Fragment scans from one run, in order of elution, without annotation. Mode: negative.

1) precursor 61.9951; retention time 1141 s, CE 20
mz,Abund
61.9872,100
61.9952,13

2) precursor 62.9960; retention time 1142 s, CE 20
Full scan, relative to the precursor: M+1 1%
mz,Abund
62.9961,100

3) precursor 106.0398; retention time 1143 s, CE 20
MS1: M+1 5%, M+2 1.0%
mz,Abund
64.0181,13
65.0133,18
69.9344,1
73.0568,1
106.0399,100

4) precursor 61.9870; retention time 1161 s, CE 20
mz,Abund
61.9871,100

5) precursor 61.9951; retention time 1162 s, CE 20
mz,Abund
61.9871,100
61.9951,13

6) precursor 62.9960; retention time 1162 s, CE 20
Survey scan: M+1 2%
mz,Abund
60.9919,1
62.9961,100

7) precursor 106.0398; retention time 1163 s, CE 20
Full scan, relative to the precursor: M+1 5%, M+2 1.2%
mz,Abund
53.9946,1
64.0181,15
65.0133,19
79.0289,1
89.0434,1
106.0399,100

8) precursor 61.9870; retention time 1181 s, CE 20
mz,Abund
61.9871,100
61.9951,13

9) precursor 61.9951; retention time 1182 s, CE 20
mz,Abund
61.9871,100

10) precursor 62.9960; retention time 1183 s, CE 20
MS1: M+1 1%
mz,Abund
62.9961,100

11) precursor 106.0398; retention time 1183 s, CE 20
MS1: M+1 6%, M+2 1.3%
mz,Abund
52.9686,1
64.0180,15
65.0133,20
79.0290,1
106.0399,100

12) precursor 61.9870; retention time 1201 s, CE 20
mz,Abund
61.9871,100
61.9951,13

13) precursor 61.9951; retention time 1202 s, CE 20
mz,Abund
61.9872,100
61.9952,13

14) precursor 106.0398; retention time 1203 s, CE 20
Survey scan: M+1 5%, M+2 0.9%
mz,Abund
50.9833,1
60.9954,1
64.0181,13
65.0133,18
76.0590,1
94.9338,1
103.8584,1
106.0399,100

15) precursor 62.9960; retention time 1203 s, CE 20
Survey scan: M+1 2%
mz,Abund
60.9919,1
62.9961,100

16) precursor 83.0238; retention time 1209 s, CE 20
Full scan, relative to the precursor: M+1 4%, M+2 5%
mz,Abund
58.7007,2
65.0133,3
68.0003,4
75.4786,2
83.0239,100

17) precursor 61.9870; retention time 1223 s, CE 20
mz,Abund
61.9871,100
61.9951,13

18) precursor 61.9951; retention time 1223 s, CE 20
mz,Abund
61.9872,100
61.9951,13

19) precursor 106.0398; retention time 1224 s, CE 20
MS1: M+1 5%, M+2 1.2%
mz,Abund
64.0181,14
65.0133,21
90.9197,1
106.0399,100

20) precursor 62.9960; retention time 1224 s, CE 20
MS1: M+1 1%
mz,Abund
62.9961,100

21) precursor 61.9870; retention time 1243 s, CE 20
mz,Abund
61.9871,100

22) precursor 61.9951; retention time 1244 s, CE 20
mz,Abund
61.9871,100

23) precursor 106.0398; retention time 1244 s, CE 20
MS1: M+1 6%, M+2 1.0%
mz,Abund
64.0180,17
65.0133,19
81.8750,1
96.0126,1
106.0399,100

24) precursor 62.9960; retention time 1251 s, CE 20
mz,Abund
62.9961,100

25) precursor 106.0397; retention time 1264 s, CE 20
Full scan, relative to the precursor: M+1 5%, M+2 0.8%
mz,Abund
64.0180,15
65.0133,20
79.0290,2
106.0399,100

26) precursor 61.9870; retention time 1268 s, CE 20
mz,Abund
61.9871,100

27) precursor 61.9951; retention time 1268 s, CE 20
mz,Abund
61.9871,100

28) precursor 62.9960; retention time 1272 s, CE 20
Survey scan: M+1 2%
mz,Abund
62.9961,100

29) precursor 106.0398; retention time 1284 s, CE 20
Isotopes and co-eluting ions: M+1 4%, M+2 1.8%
mz,Abund
64.0180,13
65.0133,19
79.0288,2
96.9050,1
100.0699,1
106.0398,100

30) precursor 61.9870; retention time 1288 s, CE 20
mz,Abund
61.9871,100

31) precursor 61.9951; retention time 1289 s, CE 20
mz,Abund
61.9871,100

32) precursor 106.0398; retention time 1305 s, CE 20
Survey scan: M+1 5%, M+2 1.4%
mz,Abund
64.0180,18
65.0133,19
77.1080,1
79.0291,1
106.0399,100

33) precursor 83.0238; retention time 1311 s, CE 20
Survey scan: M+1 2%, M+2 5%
mz,Abund
64.0896,2
65.0133,3
65.9972,1
68.0005,3
73.9250,1
83.0238,100

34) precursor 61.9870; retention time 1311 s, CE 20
mz,Abund
61.9871,100

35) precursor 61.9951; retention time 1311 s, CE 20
mz,Abund
61.9871,100

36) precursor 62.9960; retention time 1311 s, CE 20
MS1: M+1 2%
mz,Abund
62.9961,100

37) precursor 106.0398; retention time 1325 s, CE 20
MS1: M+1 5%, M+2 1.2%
mz,Abund
63.0756,1
64.0180,14
65.0133,18
70.0569,1
92.8743,1
97.9353,1
104.0161,1
106.0399,100

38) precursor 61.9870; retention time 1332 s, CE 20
mz,Abund
61.9871,100

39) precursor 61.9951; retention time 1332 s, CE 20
mz,Abund
61.9871,100

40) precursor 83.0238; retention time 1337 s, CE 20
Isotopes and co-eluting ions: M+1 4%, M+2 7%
mz,Abund
58.0551,1
65.0133,3
70.0428,1
83.0238,100

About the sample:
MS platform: Q Exactive
Run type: pooled QC
Method: HILIC negative mode
This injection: material: Bacterial cells; chromatography: HILIC; SeQuant ZIC- pHILIC (150 x 2.1mm,5um)
Project: Homarine catabolism: Ruegeria pomeroyi DSS-3 comparative metabolomics under homarine and glucose supported growth
